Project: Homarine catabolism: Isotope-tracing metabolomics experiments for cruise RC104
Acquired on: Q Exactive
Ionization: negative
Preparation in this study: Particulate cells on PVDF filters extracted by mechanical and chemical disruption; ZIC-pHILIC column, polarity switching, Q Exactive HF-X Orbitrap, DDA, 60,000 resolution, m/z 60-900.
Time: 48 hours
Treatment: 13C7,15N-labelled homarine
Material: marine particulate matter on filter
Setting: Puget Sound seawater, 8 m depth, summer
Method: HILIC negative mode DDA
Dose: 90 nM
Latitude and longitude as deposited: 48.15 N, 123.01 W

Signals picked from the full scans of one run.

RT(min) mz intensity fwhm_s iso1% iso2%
11.13 61.0008 1.1e5 6 - -
11.14 126.9023 2.8e5 67 - -
11.16 61.9870 7.5e6 26 - -
11.16 98.9654 7.2e6 82 - -
11.16 112.9218 7.7e5 72 - -
11.16 146.8656 3.5e5 60 - -
11.16 128.8993 2.2e5 52 - -
11.18 134.8823 3.8e5 42 - -
11.18 135.0286 3.1e5 56 5 -
11.18 61.0004 1.3e5 11 - -
11.18 111.9255 1.3e5 72 - -
11.18 148.8627 1.1e5 60 - -
11.22 130.8880 6.7e6 50 12 41
11.22 128.8909 5.9e6 50 12 -
11.24 158.9079 1.5e5 22 - -
11.26 96.9684 1.9e7 81 - -
11.26 160.8409 1.9e6 5 - -
11.26 162.8380 1.9e6 5 2 29
11.30 159.9043 2.6e5 40 - -
11.30 61.0171 1.0e5 8 - -
11.32 107.0350 1.3e5 7 - -
11.32 61.0008 1.0e5 14 - -
11.34 155.9100 1.7e6 47 11 80
11.36 215.0320 8.0e5 26 7 34
11.38 61.0004 1.3e5 12 - -
11.38 242.0793 1.2e5 9 - -
11.40 92.9586 6.7e5 37 - -
11.40 108.9361 2.5e5 35 - -
11.40 292.0719 1.8e5 12 - -
11.40 164.8385 1.7e5 13 - -
11.40 162.8412 1.5e5 13 - -
11.42 182.9291 5.3e5 9 11 46
11.42 94.9555 1.8e5 41 - -
11.42 167.8357 1.8e5 17 - -
11.42 208.9339 1.7e5 11 - -
11.42 169.8325 1.3e5 21 - -
11.44 134.8648 1.3e5 33 - -
11.44 209.9482 1.1e5 6 - -
11.46 160.8409 4.0e6 5 - -
11.46 162.8380 3.9e6 5 - -
11.46 164.8350 1.3e6 5 - -
11.46 197.8071 1.1e6 5 - -
11.46 195.8100 7.8e5 5 - -
11.46 199.8041 5.1e5 5 - -
11.46 132.8666 4.3e5 24 - -
11.46 170.8322 2.8e5 11 6 59
11.46 158.8456 2.2e5 4 - -
11.46 134.8636 2.2e5 60 - -
11.46 168.8352 1.8e5 10 - -
11.46 61.0167 1.8e5 5 - -
11.46 166.8320 1.3e5 4 - -
11.46 136.8619 1.1e5 31 - -
11.48 171.0053 1.8e5 14 - -
11.48 318.0955 1.5e5 16 13 -
11.50 75.9932 2.2e5 11 - -
11.50 129.0181 1.2e5 20 - -
11.52 94.9792 4.6e6 36 - -
11.52 124.0061 1.8e6 11 2 4
11.52 76.9687 2.4e5 31 - -
11.52 128.0312 1.7e5 10 - -
11.52 172.9569 1.2e5 12 - -
11.55 96.9759 1.5e5 14 - -
11.55 88.0390 1.4e5 20 - -
11.55 214.0806 1.2e5 16 - -
11.56 74.9924 1.7e6 178 - -
11.56 115.0023 2.6e5 27 - -
11.56 95.9788 2.1e5 36 - -
11.63 132.9831 4.5e5 46 - -
11.63 121.0282 1.4e5 41 - -
11.63 134.9806 1.4e5 36 - -
11.63 214.0802 1.0e5 15 - -
11.65 75.9932 2.1e5 21 - -
11.68 165.0182 2.9e5 40 10 -
11.68 96.9760 1.2e5 12 - -
11.70 76.9900 2.6e5 109 - -
11.72 145.0607 2.2e5 19 7 -
11.72 133.9839 1.2e5 39 - -
11.78 145.0508 1.1e5 13 - -
11.93 145.0494 1.6e5 25 - -
12.00 341.1084 1.7e5 17 13 -
12.06 106.0397 1.5e6 16 5 -
12.06 107.0349 3.9e5 14 - -
12.06 109.0394 3.5e5 16 - -
12.06 132.0555 2.4e5 14 - -
12.06 145.0508 1.3e5 14 - -
12.06 92.0240 1.1e5 16 - -
12.11 214.0478 9.6e5 17 10 -
12.15 102.0547 6.2e5 22 7 2
12.15 151.0615 3.3e5 23 - -
12.15 186.0249 3.1e5 24 13 -
12.15 152.0585 2.1e5 21 - -
12.15 214.0807 1.2e5 8 - -
12.15 168.0267 1.2e5 26 - -
12.15 149.0548 1.1e5 11 - -
12.15 213.0714 1.1e5 179 - -
12.17 146.0446 5.9e6 22 8 1
12.17 128.0340 5.2e5 21 8 -
12.17 147.0417 3.0e5 22 - -
12.19 61.0004 1.4e5 33 - -
12.21 61.0007 1.3e5 20 - -
12.21 202.0026 1.1e5 26 10 -
12.27 214.0806 1.1e5 6 - -
12.29 317.0542 1.7e6 19 - -
12.29 61.0167 1.5e5 11 - -
12.36 214.0805 1.2e5 5 - -
12.41 318.0577 1.6e5 19 - -
12.41 61.1149 1.2e5 16 - -
12.51 214.0808 1.3e5 14 - -
12.60 75.9932 1.9e5 59 - -
12.65 61.0005 1.2e5 23 - -
12.68 171.0053 3.6e5 33 15 3
12.73 117.0180 2.6e5 23 - -
12.73 214.0806 1.3e5 7 - -
12.77 147.0287 1.5e5 44 - -
12.77 214.0797 1.1e5 10 - -
12.80 132.0290 5.3e5 31 - -
12.84 61.0167 1.1e5 5 - -
12.90 145.0131 1.6e5 25 - -
12.92 106.0397 2.0e6 8 5 1
12.92 83.0237 5.4e5 5 - -
12.92 109.0394 5.1e5 11 5 -
12.92 107.0349 5.1e5 7 3 -
12.92 91.0288 3.2e5 7 6 -
12.92 132.0554 2.8e5 11 6 -
12.92 92.0240 2.1e5 5 - -
12.92 145.0508 2.0e5 5 - -
12.92 136.0504 1.5e5 5 - -
12.92 82.0284 1.4e5 5 - -
12.92 65.0132 1.3e5 5 - -
12.92 134.0347 1.2e5 5 - -
12.92 68.0128 1.2e5 5 - -
12.92 120.0554 1.2e5 8 - -
12.92 148.0504 1.2e5 9 - -
12.92 122.0346 1.1e5 5 - -
12.92 82.0397 1.1e5 15 - -
12.92 105.0444 1.1e5 20 - -
12.94 415.1452 2.5e5 17 18 -
12.97 214.0806 1.2e5 14 - -
12.97 61.0166 1.1e5 5 - -
12.99 61.0006 1.1e5 12 - -
13.05 214.0805 1.3e5 13 - -
13.07 145.0508 1.2e5 8 - -
13.25 214.0807 1.1e5 9 - -
13.25 134.9806 1.1e5 131 - -
13.29 76.9900 2.4e5 14 - -
13.35 107.0349 3.4e5 12 3 -
13.35 145.0507 1.2e5 7 8 -
13.38 214.0805 1.1e5 5 - -
13.38 61.0006 1.1e5 10 - -
13.40 165.0182 3.0e5 23 - -
13.42 61.0167 1.3e5 12 - -
13.46 214.0796 1.1e5 12 - -
13.48 76.9900 2.4e5 53 - -
13.48 75.9932 1.9e5 40 - -
13.52 214.0806 1.3e5 19 13 -
13.57 61.9870 1.3e6 8 - -
13.57 132.9831 4.1e5 50 - -
13.69 133.0130 7.7e5 29 - -
13.75 103.0023 2.5e5 36 - -
13.81 98.9655 2.2e5 37 - -
13.85 107.0349 3.2e5 12 3 -
13.85 83.0237 2.7e5 34 4 -
13.85 214.0802 1.3e5 19 - -
13.85 145.0508 1.1e5 12 - -
13.88 75.9932 1.8e5 36 - -
13.88 61.0004 1.2e5 26 - -
13.92 148.9607 3.0e5 114 15 -
13.97 61.0007 1.1e5 20 - -
14.01 140.9644 1.5e5 127 - -
14.03 190.9740 1.0e5 107 - -
14.10 214.0808 1.3e5 16 - -
14.10 100.9842 1.1e5 173 - -
14.12 206.9516 1.1e5 104 - -
14.14 90.9700 2.0e6 175 - -
14.30 61.9870 2.4e6 44 - -
14.30 168.9802 1.6e5 5 - -
14.36 118.9407 5.8e5 19 - -
14.36 218.8926 1.2e5 3 - -
14.39 106.0397 2.4e6 5 - -
14.39 136.9388 2.2e6 43 - -
14.39 152.9165 9.4e5 42 - -
14.39 61.0166 6.2e5 5 - -
14.39 107.0349 5.6e5 6 - -
14.39 109.0393 5.3e5 5 - -
14.39 132.0555 3.5e5 7 - -
14.39 138.9364 2.9e5 14 - -
14.39 136.0504 2.3e5 5 - -
14.39 134.0347 2.0e5 6 - -
14.39 131.0351 1.8e5 6 - -
14.39 65.0132 1.2e5 7 - -
14.41 213.0741 2.9e5 181 - -
14.41 75.0074 1.8e5 10 - -
14.42 61.1150 5.9e5 9 - -
14.42 96.9724 4.7e5 14 - -
14.42 61.9981 1.9e5 6 - -
14.42 215.0091 1.1e5 8 - -
14.42 61.0358 1.1e5 11 - -
14.44 62.9960 5.3e6 41 - -
14.44 216.8962 1.7e6 33 - -
14.44 79.9560 1.0e6 8 - -
14.44 98.9651 4.8e5 10 - -
14.44 96.7118 2.3e5 7 - -
14.44 138.9348 1.3e5 9 - -
14.46 96.9761 1.4e6 11 - -
14.46 97.9650 2.1e5 10 - -
14.46 205.1591 1.4e5 12 - -
14.47 61.9951 7.5e6 38 - -
14.47 96.9407 9.9e5 9 - -
14.47 61.0166 9.5e5 15 - -
14.47 61.0360 2.8e5 14 - -
14.47 218.8935 2.3e5 10 - -
14.47 195.6315 1.6e5 8 - -
14.47 195.0689 1.6e5 6 - -
14.49 96.9410 1.3e6 11 - -
14.49 96.8696 5.6e5 15 - -
14.49 96.9364 1.8e5 8 - -
14.49 97.0029 1.7e5 21 - -
14.49 123.6787 1.3e5 22 - -
14.51 435.9195 3.7e5 20 - -
14.51 198.9183 2.8e5 13 - -
14.51 213.0731 2.5e5 15 - -
14.51 97.0481 2.4e5 9 - -
14.51 174.9364 2.1e5 32 - -
14.51 194.8764 1.4e5 7 - -
14.52 61.0004 7.1e5 9 - -
14.52 96.9735 7.0e5 7 - -
14.52 314.8764 3.7e5 20 - -
14.52 332.8374 2.9e5 14 - -
14.52 214.0811 2.7e5 35 - -
14.52 215.0734 1.9e5 186 - -
14.52 95.9509 1.9e5 10 - -
14.52 96.8706 1.9e5 20 - -
14.52 123.6567 1.2e5 22 - -
14.54 330.8414 1.5e6 21 - -
14.54 97.0094 1.5e6 9 - -
14.54 316.8606 7.7e5 20 - -
14.54 61.0171 7.3e5 9 - -
14.54 97.0473 4.0e5 16 - -
14.54 123.7019 1.5e5 16 - -
14.55 194.9266 1.1e8 22 - -
14.55 97.9581 6.6e6 12 - -
14.55 79.9560 1.5e6 15 - -
14.55 294.8902 2.4e5 17 - -
14.56 195.9260 1.8e6 22 - -
14.56 292.8946 1.6e6 17 - -
14.56 428.8086 2.8e5 17 - -
14.56 214.0784 1.9e5 32 - -
14.56 218.8934 1.6e5 4 - -
14.58 96.9587 8.2e8 23 0 5
14.58 196.9224 9.6e6 23 - -
14.58 314.8640 3.8e6 21 14 3
14.58 96.7125 2.1e6 4 - -
14.58 97.2059 2.0e6 4 - -
14.58 61.1150 7.4e5 4 - -
14.58 84.0078 3.2e5 21 - -
14.58 213.0739 2.7e5 12 - -
14.58 390.8620 2.7e5 9 - -
14.58 195.6316 2.6e5 7 - -
14.58 194.2257 2.6e5 8 - -
14.58 620.8497 1.8e5 9 - -
14.60 106.0397 2.1e6 5 - -
14.60 196.9308 1.9e6 21 - -
14.60 176.9160 1.4e6 22 - -
14.60 216.9087 1.3e6 28 - -
14.60 83.0238 1.2e6 5 - -
14.60 91.0288 3.6e5 9 - -
14.60 176.9966 3.5e5 12 - -
14.60 195.9308 3.3e5 21 - -
14.60 414.8277 2.5e5 20 - -
14.60 100.9537 1.9e5 12 - -
14.60 510.7982 1.2e5 7 - -
14.61 96.9762 1.3e6 8 - -
14.61 412.8312 5.8e5 18 - -
14.61 100.9587 3.8e5 18 - -
14.61 96.9454 3.5e5 13 - -
14.61 505.8551 2.8e5 14 - -
14.61 61.0362 1.7e5 15 - -
14.61 107.9434 1.6e5 6 - -
14.61 194.9767 1.3e5 21 - -
14.63 61.0007 7.2e5 12 - -
14.63 232.8738 6.0e5 32 - -
14.63 97.9649 1.6e5 10 - -
14.65 96.9736 6.3e5 15 - -
14.65 96.9437 5.9e5 8 - -
14.65 217.8969 2.1e5 28 - -
14.67 96.9683 1.7e6 6 - -
14.67 96.9763 1.1e6 18 - -
14.67 198.9266 1.9e5 21 - -
14.67 95.9509 1.7e5 11 - -
14.69 61.9870 2.9e6 26 - -
14.69 132.0555 3.0e5 13 - -
14.69 145.0508 1.8e5 14 - -
14.71 96.9769 6.1e5 10 - -
14.71 97.2064 3.7e5 12 - -
14.71 137.9396 3.2e5 42 - -
14.71 65.0132 1.3e5 6 - -
14.75 96.9678 1.8e6 24 - -
14.76 138.9364 2.7e5 25 - -
14.76 120.0554 1.9e5 5 - -
14.76 75.0074 1.6e5 14 - -
14.76 107.0431 1.3e5 6 - -
14.77 107.0349 5.9e5 14 - -
14.81 218.8936 1.4e5 7 - -
14.82 96.9681 1.5e6 24 - -
14.84 61.0008 3.7e5 9 - -
14.86 255.2325 1.3e5 213 - -
14.88 96.9763 4.1e5 9 - -
14.88 103.9976 3.7e5 41 - -
14.89 75.0074 1.2e5 16 - -
14.91 61.0167 4.7e5 4 - -
14.96 98.9654 4.9e5 17 - -
14.96 88.9867 2.3e5 14 - -
15.00 61.0167 2.2e5 9 - -
15.00 61.0169 1.7e5 11 - -
15.04 191.0188 1.4e5 9 - -
15.19 145.0508 1.6e5 5 - -
15.25 61.9870 1.1e6 11 - -
15.30 107.0350 4.0e5 12 5 -
15.30 145.0508 1.1e5 5 - -
15.30 105.0445 1.0e5 13 - -
15.36 96.9683 6.7e5 149 - -
15.51 214.0808 1.3e5 29 - -
15.51 61.0006 1.0e5 19 - -
15.64 61.9870 1.2e6 18 - -
15.78 145.0508 1.0e5 7 - -
15.90 61.0007 1.1e5 13 - -
15.96 61.9870 1.1e6 12 - -
16.00 214.0808 1.3e5 24 - -
16.04 61.0004 1.2e5 11 - -
16.14 109.0394 3.8e5 33 - -
16.14 145.0508 1.1e5 11 - -
16.17 61.0166 1.6e5 5 - -
16.19 145.0508 1.2e5 8 - -
16.30 61.0169 1.2e5 8 - -
16.34 92.0240 1.8e5 24 - -
16.34 145.0508 1.8e5 7 - -
16.34 136.0504 1.7e5 7 - -
16.34 61.0166 1.7e5 9 - -
16.34 116.9272 1.5e5 103 - -
16.34 122.0347 1.3e5 7 - -
16.34 214.0802 1.2e5 11 - -
16.34 134.0347 1.2e5 7 - -
16.36 61.0004 1.1e5 6 - -
16.38 61.9870 1.1e6 20 - -
16.40 98.9654 1.5e5 82 - -
16.57 61.0004 1.1e5 11 - -
16.63 214.0802 1.2e5 25 - -
16.68 61.0167 1.4e5 5 - -
16.70 61.9870 1.0e6 9 - -
16.72 214.0806 1.3e5 22 - -
16.92 61.9870 1.0e6 13 - -
17.03 145.0508 1.1e5 13 - -
17.20 214.0804 1.4e5 21 - -
17.22 61.9870 1.2e6 20 - -
17.22 145.0508 1.5e5 10 - -
17.22 123.0551 1.1e5 87 - -
17.22 61.1149 1.0e5 11 - -
17.26 61.0006 1.5e5 10 - -
17.29 213.0741 2.3e5 526 - -
17.29 61.0167 1.4e5 6 - -
17.37 61.0004 1.4e5 7 - -
17.39 61.9870 1.1e6 27 - -
17.39 61.1150 1.1e5 9 - -
17.46 61.0006 1.3e5 19 - -
17.49 214.0799 1.4e5 22 - -
17.51 61.0166 1.2e5 7 - -
17.53 75.9932 2.0e5 175 5 -
17.58 145.0507 1.5e5 17 - -
17.58 98.9654 1.1e5 56 - -
17.60 68.0128 1.3e5 15 - -
17.70 61.0004 1.2e5 22 - -
17.82 61.0166 1.2e5 5 - -
17.94 120.0554 1.7e5 20 - -
17.94 131.0350 1.5e5 6 - -
17.94 157.0508 1.1e5 13 - -
17.96 214.0808 1.3e5 28 - -
18.01 61.0004 1.1e5 11 - -
18.05 94.9916 1.7e5 84 - -
18.20 61.9951 1.7e6 20 - -
18.20 212.0546 1.1e5 24 - -
18.24 61.0006 1.3e5 21 - -
18.26 61.0167 1.5e5 6 - -
18.28 91.0288 3.9e5 122 5 -
18.28 145.0508 1.6e5 18 - -
18.35 94.9916 1.8e5 11 - -
18.45 61.0007 1.1e5 9 - -
18.47 61.9953 1.6e6 5 - -
18.49 61.9870 1.1e6 51 - -
18.52 61.9951 1.9e6 20 - -
18.52 214.0807 1.5e5 27 - -
18.52 212.0546 1.4e5 25 - -
18.54 212.0936 1.3e5 68 - -
18.55 61.0004 1.5e5 26 - -
18.58 98.9654 1.1e5 9 - -
18.62 61.0167 1.7e5 6 - -
18.65 214.0798 1.5e5 16 14 -
18.67 61.0166 1.6e5 4 - -
18.74 61.0167 1.2e5 5 - -
18.78 98.9654 1.1e5 10 - -
18.80 145.0508 1.5e5 15 - -
